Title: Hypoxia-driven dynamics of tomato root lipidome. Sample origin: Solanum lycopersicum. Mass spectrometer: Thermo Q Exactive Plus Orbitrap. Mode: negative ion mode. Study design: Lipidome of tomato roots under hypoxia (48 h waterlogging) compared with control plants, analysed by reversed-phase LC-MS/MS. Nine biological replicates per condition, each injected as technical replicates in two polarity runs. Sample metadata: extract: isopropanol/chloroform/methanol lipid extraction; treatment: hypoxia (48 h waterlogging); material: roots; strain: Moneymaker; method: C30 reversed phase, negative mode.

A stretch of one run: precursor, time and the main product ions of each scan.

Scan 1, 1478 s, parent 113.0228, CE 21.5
```text
68.994 : 100.0
```

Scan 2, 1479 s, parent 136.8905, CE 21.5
```text
136.891 : 100.0
101.872 : 2.8
93.033 : 43.9
```

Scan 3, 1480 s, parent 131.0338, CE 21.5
```text
131.034 : 19.5
114.027 : 4.7
113.925 : 100.0
99.924 : 25.7
87.044 : 46.7
85.064 : 9.2
59.012 : 10.0
```

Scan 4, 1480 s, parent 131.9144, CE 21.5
```text
115.919 : 100.0
100.932 : 5.9
99.924 : 6.6
```

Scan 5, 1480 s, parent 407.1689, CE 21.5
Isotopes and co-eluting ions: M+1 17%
```text
301.907 : 6.0
163.142 : 5.5
121.126 : 4.2
112.984 : 100.0
98.880 : 4.9
68.994 : 9.2
```

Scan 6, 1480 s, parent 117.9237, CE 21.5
```text
117.927 : 100.0
101.923 : 3.3
100.924 : 10.6
99.924 : 61.1
```

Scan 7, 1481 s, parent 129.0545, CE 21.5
```text
129.054 : 39.6
101.023 : 23.5
99.924 : 100.0
86.060 : 25.7
85.028 : 94.1
65.003 : 22.9
60.958 : 26.3
```

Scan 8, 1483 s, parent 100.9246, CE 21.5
```text
100.925 : 100.0
70.087 : 10.9
```

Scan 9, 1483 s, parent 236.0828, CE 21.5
```text
236.082 : 20.9
219.140 : 13.2
204.940 : 7.3
203.941 : 10.9
190.927 : 7.5
178.040 : 100.0
176.024 : 69.2
174.009 : 24.9
145.929 : 6.9
133.977 : 5.0
107.925 : 12.8
103.919 : 21.6
91.930 : 25.7
90.932 : 5.0
87.924 : 8.1
```

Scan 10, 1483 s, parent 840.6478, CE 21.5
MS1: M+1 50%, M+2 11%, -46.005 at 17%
```text
840.648 : 64.4
689.862 : 3.6
580.431 : 3.7
578.420 : 5.0
551.826 : 3.5
394.444 : 3.8
381.375 : 26.3
279.233 : 100.0
158.974 : 34.5
115.919 : 12.3
100.932 : 3.8
80.939 : 3.0
70.935 : 13.6
```

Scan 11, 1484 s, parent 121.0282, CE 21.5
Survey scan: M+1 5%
```text
121.028 : 100.0
108.872 : 2.7
95.953 : 2.7
94.028 : 5.4
```

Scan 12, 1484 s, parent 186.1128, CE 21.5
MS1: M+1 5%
```text
186.113 : 100.0
169.085 : 3.6
158.892 : 7.5
142.897 : 6.7
139.888 : 4.5
127.888 : 4.4
125.096 : 59.6
103.132 : 2.9
103.064 : 2.6
96.074 : 2.6
```

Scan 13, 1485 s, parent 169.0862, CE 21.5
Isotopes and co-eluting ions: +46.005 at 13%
```text
169.086 : 62.7
125.096 : 100.0
125.060 : 12.1
123.081 : 7.4
97.064 : 9.0
83.048 : 6.1
71.049 : 9.1
70.884 : 29.7
```

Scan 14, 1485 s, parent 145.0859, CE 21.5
```text
145.086 : 10.3
116.927 : 3.9
116.919 : 10.7
115.919 : 100.0
101.933 : 3.2
101.059 : 19.5
100.932 : 33.1
99.080 : 7.4
83.049 : 15.3
```

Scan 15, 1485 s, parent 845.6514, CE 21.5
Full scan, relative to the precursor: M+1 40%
```text
540.808 : 32.1
523.600 : 29.7
131.897 : 27.2
71.085 : 63.3
71.081 : 100.0
71.076 : 32.2
```

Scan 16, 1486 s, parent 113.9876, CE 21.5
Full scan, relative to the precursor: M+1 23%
```text
113.987 : 17.0
97.930 : 6.2
70.028 : 3.3
69.998 : 82.6
68.994 : 100.0
59.049 : 5.5
```

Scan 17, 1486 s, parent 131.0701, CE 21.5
```text
131.070 : 40.3
113.925 : 35.9
99.924 : 15.2
87.044 : 77.7
85.065 : 26.9
70.032 : 100.0
69.033 : 14.5
56.027 : 9.6
```

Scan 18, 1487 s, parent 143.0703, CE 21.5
```text
143.070 : 38.8
70.937 : 100.0
```

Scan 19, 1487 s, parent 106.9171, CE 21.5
```text
106.917 : 100.0
90.923 : 12.6
89.924 : 25.0
71.084 : 29.0
71.080 : 43.8
```

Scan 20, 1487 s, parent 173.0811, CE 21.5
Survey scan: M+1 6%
```text
173.081 : 100.0
163.125 : 4.9
145.034 : 5.7
129.091 : 5.5
127.111 : 7.1
116.927 : 7.0
111.080 : 63.0
72.950 : 4.2
64.926 : 3.8
59.012 : 4.9
```

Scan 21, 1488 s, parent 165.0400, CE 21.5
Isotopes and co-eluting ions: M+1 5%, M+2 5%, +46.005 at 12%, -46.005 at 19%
```text
165.040 : 71.1
150.008 : 4.7
149.008 : 100.0
134.124 : 4.4
121.028 : 15.7
96.959 : 4.3
93.033 : 3.6
```

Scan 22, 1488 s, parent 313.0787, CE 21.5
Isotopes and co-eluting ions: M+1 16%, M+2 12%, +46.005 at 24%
```text
297.045 : 5.1
285.123 : 3.4
255.232 : 7.8
248.089 : 3.4
231.119 : 3.1
91.021 : 100.0
87.109 : 3.3
75.007 : 51.1
62.951 : 3.4
```

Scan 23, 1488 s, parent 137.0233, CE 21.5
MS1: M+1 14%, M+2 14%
```text
137.023 : 100.0
108.020 : 11.0
93.033 : 80.9
```

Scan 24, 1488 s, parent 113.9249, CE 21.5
```text
113.925 : 48.3
97.930 : 6.5
69.998 : 81.6
68.994 : 100.0
57.033 : 4.5
```

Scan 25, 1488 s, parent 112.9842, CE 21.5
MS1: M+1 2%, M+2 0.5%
```text
112.984 : 10.4
68.994 : 100.0
```

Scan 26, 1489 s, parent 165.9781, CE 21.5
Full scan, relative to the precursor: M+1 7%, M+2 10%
```text
165.978 : 100.0
150.008 : 2.8
80.043 : 0.9
80.038 : 0.8
70.080 : 6.1
70.075 : 1.9
55.956 : 0.8
```

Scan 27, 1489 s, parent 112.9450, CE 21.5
```text
68.994 : 100.0
```

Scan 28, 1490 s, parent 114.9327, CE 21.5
```text
114.933 : 100.0
112.950 : 4.4
99.924 : 63.7
97.930 : 12.1
71.049 : 8.2
68.994 : 51.8
62.992 : 4.4
61.036 : 4.2
```

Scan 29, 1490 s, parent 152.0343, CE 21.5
```text
152.034 : 100.0
92.928 : 9.1
91.930 : 13.1
74.004 : 3.8
```

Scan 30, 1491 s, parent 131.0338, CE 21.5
```text
131.034 : 40.5
113.925 : 79.8
99.995 : 12.7
99.924 : 36.5
88.069 : 10.7
87.044 : 100.0
85.064 : 32.2
```

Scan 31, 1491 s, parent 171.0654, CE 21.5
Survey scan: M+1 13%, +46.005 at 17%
```text
171.065 : 71.6
127.075 : 100.0
84.061 : 11.1
82.108 : 10.1
70.928 : 10.5
```

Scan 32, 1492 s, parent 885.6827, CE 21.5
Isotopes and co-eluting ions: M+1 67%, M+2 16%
```text
821.133 : 39.6
569.116 : 34.9
530.264 : 42.2
526.141 : 34.5
489.817 : 42.0
451.691 : 36.8
422.367 : 37.6
224.777 : 35.4
129.071 : 31.0
71.084 : 100.0
71.081 : 80.4
```

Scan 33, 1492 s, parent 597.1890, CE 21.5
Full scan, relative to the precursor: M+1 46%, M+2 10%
```text
370.106 : 3.3
362.322 : 4.0
333.065 : 4.1
158.974 : 100.0
115.919 : 42.1
112.984 : 10.4
100.933 : 16.8
69.953 : 38.0
```

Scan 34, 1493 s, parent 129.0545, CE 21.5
```text
129.054 : 24.6
101.023 : 31.9
99.924 : 63.4
85.028 : 100.0
68.101 : 18.4
61.043 : 17.6
```

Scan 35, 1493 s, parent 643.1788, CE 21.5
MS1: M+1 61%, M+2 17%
```text
633.071 : 3.5
360.246 : 3.4
333.202 : 3.3
225.223 : 3.4
158.974 : 100.0
116.054 : 3.8
115.919 : 49.5
100.932 : 19.9
```

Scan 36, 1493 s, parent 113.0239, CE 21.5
```text
68.994 : 100.0
```

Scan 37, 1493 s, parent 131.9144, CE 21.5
```text
115.919 : 100.0
100.932 : 6.6
99.924 : 5.6
```

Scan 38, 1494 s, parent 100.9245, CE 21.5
```text
100.925 : 100.0
70.056 : 10.5
```

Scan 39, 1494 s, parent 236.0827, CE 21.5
```text
236.083 : 23.8
220.062 : 4.6
204.941 : 12.0
203.940 : 19.3
203.864 : 8.1
178.040 : 100.0
176.024 : 81.4
174.009 : 31.8
145.929 : 11.1
135.993 : 6.0
107.925 : 7.2
103.919 : 30.1
91.930 : 24.6
87.923 : 5.3
70.902 : 24.1
```

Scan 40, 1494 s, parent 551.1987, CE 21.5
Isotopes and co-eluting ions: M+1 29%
```text
112.984 : 100.0
68.994 : 11.2
```

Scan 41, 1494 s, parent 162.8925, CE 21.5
```text
162.893 : 100.0
119.049 : 6.4
118.991 : 11.4
118.924 : 2.3
115.920 : 1.8
101.923 : 3.6
83.974 : 1.7
```

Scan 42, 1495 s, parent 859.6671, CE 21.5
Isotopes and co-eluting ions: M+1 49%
```text
216.896 : 9.4
168.963 : 9.3
141.700 : 12.0
98.994 : 10.1
97.269 : 14.5
69.170 : 89.6
69.166 : 100.0
63.739 : 9.7
```

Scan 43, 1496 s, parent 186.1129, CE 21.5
```text
186.113 : 100.0
172.872 : 2.4
169.086 : 2.8
158.892 : 21.2
142.897 : 13.7
142.123 : 2.3
141.903 : 3.4
140.080 : 2.5
139.889 : 3.3
127.888 : 4.6
125.096 : 56.2
97.913 : 3.0
70.998 : 2.4
61.005 : 2.5
```

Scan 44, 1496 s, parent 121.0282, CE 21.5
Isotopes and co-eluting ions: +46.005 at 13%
```text
121.028 : 100.0
97.011 : 3.2
94.028 : 4.5
```

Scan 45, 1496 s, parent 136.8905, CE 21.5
```text
136.891 : 100.0
93.033 : 34.5
62.032 : 2.6
```

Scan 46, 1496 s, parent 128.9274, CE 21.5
```text
113.926 : 23.8
101.023 : 28.2
99.924 : 70.9
85.028 : 100.0
84.984 : 24.1
81.986 : 24.7
71.083 : 47.3
71.080 : 84.6
71.075 : 32.4
52.995 : 28.7
```

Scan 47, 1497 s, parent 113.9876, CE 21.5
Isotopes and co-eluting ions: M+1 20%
```text
113.987 : 17.3
97.930 : 13.7
69.998 : 93.9
68.994 : 100.0
59.049 : 3.1
```

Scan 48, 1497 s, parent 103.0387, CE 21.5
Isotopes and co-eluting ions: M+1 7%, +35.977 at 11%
```text
103.039 : 24.5
100.925 : 13.8
59.049 : 27.4
57.033 : 100.0
```

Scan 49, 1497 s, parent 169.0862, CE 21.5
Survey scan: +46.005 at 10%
```text
169.086 : 53.7
125.096 : 100.0
125.059 : 9.5
97.064 : 17.2
87.892 : 5.7
71.049 : 15.2
```

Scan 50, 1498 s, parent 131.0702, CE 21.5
```text
131.070 : 40.2
113.925 : 100.0
99.924 : 36.8
96.908 : 7.9
87.044 : 68.5
85.064 : 20.1
70.972 : 43.3
59.894 : 7.9
```

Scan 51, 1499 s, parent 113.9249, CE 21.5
```text
113.925 : 76.6
97.930 : 12.6
69.998 : 83.4
68.994 : 100.0
59.049 : 3.5
57.033 : 4.4
```

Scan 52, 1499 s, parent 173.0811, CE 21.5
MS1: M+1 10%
```text
173.081 : 100.0
154.946 : 5.5
147.016 : 3.0
146.035 : 3.8
145.035 : 4.7
144.933 : 4.4
129.878 : 24.3
129.091 : 5.4
116.927 : 6.1
115.919 : 7.7
111.080 : 57.8
99.924 : 8.7
59.012 : 8.5
```

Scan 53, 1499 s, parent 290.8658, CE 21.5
```text
258.876 : 100.0
164.888 : 10.2
132.950 : 3.9
112.984 : 4.3
```

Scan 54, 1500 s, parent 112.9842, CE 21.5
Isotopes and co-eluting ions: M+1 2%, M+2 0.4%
```text
112.984 : 8.9
68.994 : 100.0
```

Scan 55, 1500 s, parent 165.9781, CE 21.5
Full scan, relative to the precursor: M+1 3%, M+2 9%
```text
165.978 : 100.0
134.006 : 1.4
117.016 : 0.8
57.975 : 0.9
```

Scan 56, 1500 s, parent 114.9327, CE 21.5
```text
114.933 : 100.0
99.924 : 59.6
97.930 : 9.4
70.081 : 3.1
70.077 : 11.6
68.994 : 36.4
```

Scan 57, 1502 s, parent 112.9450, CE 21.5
```text
68.994 : 100.0
```

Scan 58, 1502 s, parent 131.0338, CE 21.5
```text
131.034 : 20.0
113.925 : 100.0
113.023 : 6.4
99.924 : 36.1
87.044 : 63.6
85.064 : 10.6
```

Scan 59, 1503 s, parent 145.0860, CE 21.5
```text
116.927 : 4.6
116.920 : 10.5
115.919 : 100.0
101.932 : 4.4
101.059 : 5.8
100.932 : 44.0
99.924 : 5.4
83.049 : 6.3
```

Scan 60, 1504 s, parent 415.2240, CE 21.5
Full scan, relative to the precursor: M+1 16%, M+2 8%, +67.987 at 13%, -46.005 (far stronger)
```text
293.860 : 4.5
244.840 : 4.4
210.103 : 4.0
68.883 : 13.3
68.879 : 100.0
62.054 : 3.5
```

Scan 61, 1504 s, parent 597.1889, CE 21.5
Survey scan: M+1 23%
```text
500.690 : 3.0
158.974 : 100.0
115.919 : 44.7
112.984 : 10.9
100.932 : 17.6
69.952 : 25.1
```

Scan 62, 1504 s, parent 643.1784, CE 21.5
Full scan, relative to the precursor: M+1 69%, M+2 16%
```text
636.735 : 3.9
614.737 : 3.6
158.975 : 100.0
149.159 : 3.5
115.919 : 52.0
100.932 : 20.2
88.078 : 3.8
51.978 : 3.2
```

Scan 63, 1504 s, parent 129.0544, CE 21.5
```text
129.055 : 43.6
99.924 : 50.7
85.028 : 100.0
```
